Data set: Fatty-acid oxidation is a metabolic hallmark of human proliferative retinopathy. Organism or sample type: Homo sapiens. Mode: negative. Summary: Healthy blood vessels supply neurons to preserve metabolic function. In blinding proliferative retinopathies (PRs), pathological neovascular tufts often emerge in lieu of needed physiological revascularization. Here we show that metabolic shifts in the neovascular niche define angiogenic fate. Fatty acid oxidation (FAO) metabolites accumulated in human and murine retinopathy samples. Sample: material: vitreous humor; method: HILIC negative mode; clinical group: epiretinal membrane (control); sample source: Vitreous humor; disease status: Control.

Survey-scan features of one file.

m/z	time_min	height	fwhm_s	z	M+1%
211.010	5.05	2.4e5	12	-	-
257.046	5.05	3.9e5	11	-	-
209.004	5.05	2.3e5	3	-	-
476.339	5.05	1.9e5	2	-	-
128.005	5.05	1.6e5	4	-	-
175.019	5.05	1.1e6	3	-	-
212.085	5.05	2.6e5	2	-	-
365.110	5.05	1.9e5	2	-	-
123.012	5.05	1.7e5	2	-	-
141.012	5.06	6.3e5	6	-	-
494.302	5.06	5.9e5	20	-	-
205.054	5.06	3.3e5	17	-	-
169.018	5.06	2.5e5	6	-	-
222.999	5.06	2.4e5	6	-	-
497.313	5.06	1.7e5	7	-	-
155.002	5.07	1.5e6	50	-	-
225.080	5.07	4.5e5	19	-	-
105.019	5.07	2.1e5	3	-	-
137.036	5.07	1.6e5	2	-	-
141.012	5.07	6.1e5	2	-	-
175.051	5.07	3.8e5	18	-	-
212.067	5.07	3.1e5	11	-	-
116.072	5.07	2.8e5	121	-	-
100.934	5.07	2.7e5	5	-	-
299.006	5.07	2.3e5	23	-	-
475.307	5.07	1.8e5	1	-	-
253.075	5.08	5.8e5	18	-	-
117.001	5.08	3.6e5	19	-	-
299.117	5.08	3.0e5	11	-	-
341.127	5.08	1.9e5	1	-	-
112.986	5.08	1.9e5	5	-	-
451.308	5.08	1.7e5	4	-	-
211.065	5.08	7.7e5	19	-	-
301.096	5.08	2.8e5	14	-	-
108.996	5.09	1.5e6	4	-	-
168.963	5.09	6.6e5	50	-	-
187.973	5.09	6.4e5	50	-	-
537.343	5.09	4.4e5	60	-	-
213.075	5.09	2.3e5	3	-	-
85.029	5.09	2.7e5	2	-	-
299.063	5.09	2.2e5	14	-	-
76.970	5.09	1.1e6	1	-	-
200.989	5.09	7.7e5	17	-	-
194.057	5.09	6.9e5	48	-	-
71.014	5.09	4.5e5	3	-	-
147.030	5.09	2.5e5	6	-	-
157.033	5.09	2.4e5	13	-	-
272.089	5.09	1.9e5	2	-	-
119.017	5.10	1.2e6	9	-	-
209.066	5.10	7.8e5	20	-	-
196.994	5.10	7.5e5	100	-	-
267.091	5.10	2.5e5	14	-	-
345.015	5.10	2.3e5	18	-	-
383.120	5.10	1.7e5	6	-	-
468.286	5.10	4.8e5	171	1	22
691.388	5.10	2.0e5	3	-	-
309.083	5.10	1.8e5	6	-	-
177.040	5.11	1.8e6	98	-	-
208.069	5.11	7.5e5	19	-	-
220.065	5.11	3.7e5	16	-	-
218.007	5.11	1.6e5	2	-	-
212.085	5.11	3.2e5	14	-	-
141.029	5.11	1.6e5	2	-	-
246.981	5.12	2.1e5	11	-	-
98.972	5.12	1.4e6	3	-	-
194.053	5.12	5.0e5	35	-	-
285.047	5.13	1.6e6	171	-	-
195.050	5.13	1.1e6	15	1	11
177.047	5.13	4.0e5	38	-	-
192.070	5.13	3.2e5	38	-	-
174.059	5.13	2.1e5	14	-	-
286.046	5.13	1.9e5	4	-	-
76.970	5.13	1.1e6	5	-	-
351.094	5.13	3.8e5	13	-	-
235.064	5.13	2.3e5	4	-	-
122.022	5.13	2.3e5	27	-	-
209.073	5.13	2.0e5	10	-	-
581.371	5.13	1.8e5	9	-	-
334.144	5.13	1.7e5	3	-	-
71.014	5.14	3.0e5	1	-	-
129.056	5.15	1.5e6	12	1	8
115.040	5.15	8.4e5	14	-	-
141.012	5.15	6.4e5	6	-	-
141.026	5.15	1.8e5	3	-	-
194.979	5.16	1.6e5	6	-	-
174.041	5.16	3.1e5	16	-	-
227.076	5.17	1.8e5	5	-	-
71.014	5.18	2.7e5	2	-	-
113.023	5.19	1.0e6	1	-	-
167.021	5.19	8.1e5	1	-	-
101.024	5.19	6.6e5	14	-	-
142.999	5.19	5.8e5	47	-	-
175.037	5.19	3.3e5	4	-	-
119.035	5.19	2.1e5	68	-	-
515.304	5.19	1.8e5	6	-	-
108.996	5.20	1.4e6	7	-	-
250.108	5.20	2.1e5	18	-	-
267.036	5.21	2.9e5	19	-	-
213.075	5.21	2.4e5	11	-	-
178.946	5.21	1.7e5	6	-	-
188.970	5.21	1.5e6	15	-	-
141.021	5.21	1.3e6	1	-	-
76.970	5.21	1.1e6	5	-	-
135.030	5.21	7.2e5	12	-	-
539.323	5.22	2.9e5	14	-	-
141.012	5.22	5.7e5	8	-	-
212.065	5.22	3.7e5	20	-	-
156.997	5.23	8.4e5	16	-	-
129.019	5.23	4.1e5	5	-	-
214.082	5.23	2.4e5	9	-	-
71.014	5.23	2.6e5	2	-	-
198.990	5.23	2.3e5	16	-	-
488.287	5.23	2.3e5	53	-	-
176.949	5.23	1.5e6	11	-	-
119.017	5.23	9.7e5	9	-	-
247.041	5.23	5.4e5	53	-	-
110.992	5.23	3.3e5	17	-	-
190.965	5.23	2.2e5	8	-	-
154.999	5.23	1.8e5	25	-	-
99.971	5.23	1.7e5	6	-	-
113.022	5.24	1.0e6	4	-	-
287.043	5.24	5.8e5	15	-	-
191.020	5.24	3.7e5	46	-	-
175.953	5.24	5.7e5	13	-	-
165.041	5.24	2.0e5	11	-	-
115.040	5.25	6.5e5	2	-	-
255.016	5.25	5.5e5	14	-	-
78.966	5.25	4.1e5	15	-	-
97.976	5.25	3.9e5	12	-	-
141.012	5.26	5.7e5	9	-	-
71.014	5.26	2.4e5	1	-	-
179.056	5.26	1.9e5	17	-	-
141.012	5.26	5.0e5	3	-	-
246.995	5.26	1.9e5	12	-	-
177.949	5.26	1.8e5	5	-	-
212.086	5.27	3.3e5	9	-	-
108.996	5.28	1.4e6	3	-	-
141.020	5.28	1.2e6	1	-	-
249.038	5.28	2.4e5	5	-	-
471.261	5.28	1.6e5	5	-	-
71.014	5.28	2.8e5	1	-	-
90.986	5.28	2.5e5	28	-	-
286.046	5.28	1.8e5	1	-	-
214.079	5.29	1.7e5	7	-	-
514.303	5.30	6.2e5	110	-	-
335.050	5.30	4.7e5	5	-	-
71.014	5.30	2.3e5	6	-	-
168.019	5.30	6.8e5	7	-	-
249.024	5.31	4.4e5	5	-	-
115.820	5.31	1.6e5	7	-	-
124.015	5.32	3.4e5	7	-	-
76.970	5.33	1.3e6	3	-	-
141.011	5.33	5.5e5	6	-	-
189.003	5.33	4.2e5	6	-	-
169.025	5.33	3.1e5	6	-	-
115.004	5.33	6.6e5	4	-	-
271.006	5.33	2.8e5	4	-	-
129.056	5.33	1.0e6	3	-	-
108.996	5.34	1.4e6	1	-	-
197.032	5.35	9.3e5	8	-	-
129.056	5.35	1.2e6	9	-	-
463.307	5.35	2.0e5	11	-	-
108.996	5.36	1.4e6	1	-	-
135.030	5.36	7.5e5	11	-	-
617.349	5.36	1.8e5	2	-	-
212.084	5.37	3.6e5	68	-	-
100.934	5.38	3.1e5	62	-	-
236.093	5.38	1.9e5	4	-	-
76.970	5.39	1.3e6	4	-	-
119.017	5.39	9.6e5	1	-	-
108.996	5.39	1.5e6	3	-	-
635.360	5.39	1.6e5	3	1	20
71.014	5.40	2.2e5	2	-	-
113.022	5.42	9.3e5	7	1	4
119.017	5.42	9.0e5	3	1	4
175.037	5.43	3.0e5	17	-	-
176.984	5.44	6.2e5	73	-	-
141.012	5.44	4.3e5	8	-	-
221.060	5.44	1.8e5	4	-	-
129.019	5.44	3.3e5	15	-	-
213.075	5.44	2.5e5	3	-	-
120.425	5.44	1.6e5	65	-	-
540.319	5.45	1.8e5	18	-	-
119.017	5.46	8.6e5	3	-	-
71.014	5.46	2.1e5	1	-	-
76.970	5.49	1.3e6	7	-	-
105.019	5.49	1.0e6	4	-	-
135.030	5.49	7.3e5	3	-	-
141.012	5.49	4.4e5	9	-	-
450.276	5.51	1.7e5	2	-	-
212.086	5.51	3.6e5	84	-	-
119.017	5.51	8.5e5	4	-	-
214.082	5.51	2.3e5	15	-	-
108.996	5.52	1.4e6	6	-	-
105.019	5.52	1.0e6	3	-	-
129.056	5.52	8.7e5	2	-	-
135.030	5.52	6.3e5	1	-	-
274.060	5.52	2.9e5	97	-	-
299.081	5.53	8.5e5	46	-	-
115.004	5.54	3.8e5	3	-	-
313.096	5.54	2.4e5	17	-	-
90.986	5.54	1.8e5	2	-	-
76.970	5.55	1.3e6	1	-	-
141.012	5.57	3.8e5	8	-	-
129.019	5.58	2.5e5	7	-	-
90.986	5.58	2.2e5	38	-	-
71.014	5.58	1.9e5	12	-	-
135.030	5.58	6.9e5	6	-	-
95.980	5.58	3.2e5	32	-	-
129.056	5.59	8.6e5	3	-	-
119.017	5.59	8.3e5	3	-	-
96.976	5.61	1.9e6	3	-	-
213.074	5.61	2.6e5	3	-	-
108.996	5.61	1.6e6	4	-	-
76.970	5.61	1.4e6	4	-	-
141.012	5.61	3.4e5	4	-	-
254.020	5.62	1.6e5	19	1	19
96.976	5.62	1.7e6	2	-	-
141.012	5.63	3.6e5	4	-	-
115.004	5.64	3.0e5	2	-	-
160.911	5.64	2.4e5	51	-	-
105.019	5.65	1.0e6	6	-	-
105.019	5.66	1.2e6	3	-	-
96.976	5.66	1.8e6	6	-	-
493.318	5.66	6.5e5	165	-	-
214.079	5.66	1.7e5	13	-	-
115.004	5.67	2.8e5	1	-	-
156.997	5.68	2.8e5	30	-	-
141.011	5.69	4.0e5	8	-	-
103.040	5.69	3.2e5	61	-	-
115.004	5.69	2.7e5	4	-	-
212.065	5.69	3.8e5	31	-	-
71.014	5.69	1.8e5	1	-	-
274.104	5.69	4.2e5	5	-	-
129.056	5.70	7.7e5	2	-	-
475.307	5.70	1.8e5	6	-	-
156.013	5.70	1.1e6	61	-	-
157.994	5.70	1.7e5	32	-	-
492.286	5.70	1.7e5	20	-	-
99.006	5.71	1.6e6	6	-	-
108.996	5.71	1.5e6	6	-	-
158.989	5.71	3.2e5	62	-	-
135.030	5.74	7.2e5	11	-	-
129.056	5.74	6.3e5	2	-	-
599.381	5.75	2.3e5	48	-	-
119.017	5.76	7.7e5	5	-	-
459.313	5.76	2.9e5	58	-	-
141.019	5.76	7.9e5	2	-	-
96.976	5.77	1.4e6	2	-	-
115.004	5.77	2.6e5	5	-	-
76.970	5.78	1.3e6	1	-	-
172.965	5.79	1.6e5	8	-	-
76.970	5.80	1.4e6	3	-	-
105.019	5.80	1.3e6	7	1	5
119.017	5.80	7.6e5	2	-	-
260.974	5.80	2.7e5	42	-	-
175.036	5.82	2.5e5	5	-	-
96.976	5.83	1.4e6	2	-	-
76.970	5.83	1.5e6	1	-	-
108.996	5.85	1.5e6	8	-	-
365.223	5.85	3.0e5	99	1	19
115.004	5.85	2.6e5	2	-	-
172.966	5.85	1.7e5	7	-	-
96.976	5.86	1.4e6	3	-	-
105.019	5.86	1.3e6	4	-	-
113.022	5.86	7.4e5	6	-	-
175.036	5.87	2.6e5	8	-	-
497.276	5.87	1.7e5	27	-	-
119.017	5.88	7.5e5	5	-	-
71.014	5.88	1.8e5	6	-	-
76.970	5.88	1.5e6	4	-	-
135.030	5.88	6.5e5	10	-	-
141.012	5.88	2.9e5	6	-	-
213.075	5.89	2.2e5	4	-	-
476.291	5.89	2.0e5	82	-	-
141.012	5.90	3.3e5	12	-	-
115.004	5.90	2.2e5	1	-	-
108.996	5.90	1.4e6	24	-	-
212.065	5.90	3.6e5	12	-	-
119.017	5.91	7.0e5	1	-	-
115.004	5.91	2.0e5	2	-	-
433.297	5.93	1.6e6	170	-	-
105.019	5.93	1.3e6	2	-	-
119.017	5.93	6.4e5	2	-	-
116.929	5.93	3.9e5	28	-	-
141.019	5.94	7.4e5	3	-	-
76.970	5.95	1.4e6	1	-	-
96.976	5.95	1.3e6	2	-	-
115.004	5.96	2.0e5	5	-	-
173.046	5.96	1.8e5	33	-	-
119.017	5.97	7.1e5	13	-	-
254.961	5.97	5.3e5	170	-	-
129.056	5.97	5.1e5	3	-	-
416.270	5.97	3.4e5	126	-	-
449.292	5.97	3.2e5	148	-	-
175.035	5.97	2.3e5	6	-	-
476.339	5.97	2.1e5	87	-	-
617.350	5.97	1.6e5	8	-	-
96.976	5.98	1.2e6	8	-	-
76.970	5.98	1.4e6	2	-	-
129.019	5.99	2.0e5	2	-	-
105.019	6.00	1.4e6	6	-	-
115.040	6.00	4.0e5	14	-	-
141.012	6.00	2.7e5	4	-	-
175.036	6.00	2.5e5	12	-	-
213.075	6.01	2.2e5	3	-	-
212.065	6.02	3.2e5	8	-	-
214.082	6.02	2.1e5	26	-	-
141.021	6.03	5.4e5	2	-	-
129.056	6.04	4.8e5	6	-	-
214.081	6.04	2.5e5	2	-	-
141.011	6.05	2.9e5	5	-	-
175.037	6.05	2.0e5	2	-	-
105.019	6.06	1.5e6	7	-	-
132.996	6.06	3.2e5	61	-	-
213.075	6.06	2.3e5	3	-	-
115.004	6.06	2.2e5	8	-	-
76.970	6.07	1.5e6	7	-	-
135.030	6.07	6.1e5	3	-	-
116.929	6.07	3.9e5	7	-	-
212.065	6.07	3.2e5	27	-	-
175.036	6.07	2.3e5	5	-	-
141.012	6.08	2.4e5	6	1	10
142.021	6.09	1.5e6	2	-	-
129.056	6.12	4.7e5	29	-	-
270.935	6.13	1.6e5	61	-	-
96.976	6.14	1.0e6	9	-	-
76.970	6.14	1.4e6	3	-	-
141.012	6.15	2.4e5	10	-	-
213.075	6.16	2.2e5	3	-	-
175.035	6.17	2.4e5	7	-	-
127.001	6.17	1.3e6	22	-	-
115.004	6.17	1.9e5	13	-	-
172.966	6.18	1.8e5	8	-	-
119.017	6.18	6.4e5	3	-	-
175.037	6.19	2.1e5	2	-	-
120.013	6.20	2.9e5	2	-	-
76.970	6.20	1.5e6	3	-	-
260.023	6.21	1.9e5	4	-	-
116.929	6.22	4.8e5	12	-	-
172.966	6.22	1.6e5	5	-	-
239.017	6.22	1.7e6	6	1	8
260.999	6.22	2.2e5	5	-	-
120.013	6.23	4.4e5	4	-	-
175.036	6.24	2.4e5	8	-	-
141.022	6.25	5.4e5	10	-	-
141.023	6.26	2.9e5	12	-	-
172.965	6.26	1.6e5	7	-	-
96.977	6.28	9.4e5	1	-	-
141.012	6.28	2.1e5	12	-	-
172.966	6.29	1.7e5	6	-	-
116.929	6.30	4.5e5	2	-	-
435.276	6.30	1.9e5	122	-	-
76.970	6.30	1.6e6	7	-	-
108.996	6.30	1.3e6	4	-	-
246.940	6.30	3.6e5	167	-	-
364.239	6.30	3.2e5	154	-	-
334.144	6.30	1.6e5	27	-	-
213.075	6.31	2.3e5	2	-	-
519.333	6.31	1.7e5	22	1	18
494.320	6.31	1.6e5	86	-	-
175.036	6.32	2.4e5	6	-	-
116.929	6.32	5.3e5	3	-	-
214.082	6.32	2.1e5	37	-	-
105.019	6.33	1.5e6	10	-	-
99.007	6.34	9.2e5	1	-	-
142.020	6.35	1.5e6	4	-	-
141.012	6.35	2.6e5	8	-	-
175.036	6.35	2.6e5	7	-	-
172.951	6.35	1.8e5	8	-	-
554.372	6.35	2.7e5	132	-	-
141.012	6.36	1.7e5	4	-	-
142.020	6.38	1.3e6	5	-	-
172.965	6.38	1.6e5	12	-	-
175.037	6.39	2.0e5	3	-	-
141.011	6.39	2.0e5	6	-	-
76.970	6.39	1.5e6	4	-	-
105.019	6.40	1.5e6	5	1	4
95.980	6.40	4.0e5	42	-	-
90.986	6.40	1.8e5	20	-	-
115.004	6.42	1.7e5	2	-	-
142.999	6.42	3.2e5	19	-	-
115.004	6.43	1.7e5	2	-	-
142.020	6.43	1.2e6	1	-	-
132.996	6.43	3.4e5	10	-	-
175.036	6.43	2.2e5	9	-	-
105.019	6.46	1.7e6	6	-	-
434.300	6.46	3.6e5	167	-	-
291.102	6.46	2.1e5	145	-	-
119.017	6.46	6.5e5	7	-	-
108.996	6.46	1.2e6	2	-	-
116.929	6.46	5.5e5	4	-	-
141.012	6.46	1.9e5	7	-	-
115.004	6.48	1.8e5	3	-	-
212.065	6.50	3.3e5	20	-	-
141.012	6.50	2.4e5	9	-	-
172.950	6.50	1.9e5	8	-	-
108.996	6.50	1.1e6	2	-	-
512.331	6.50	5.5e5	171	-	-
142.020	6.51	1.2e6	3	-	-
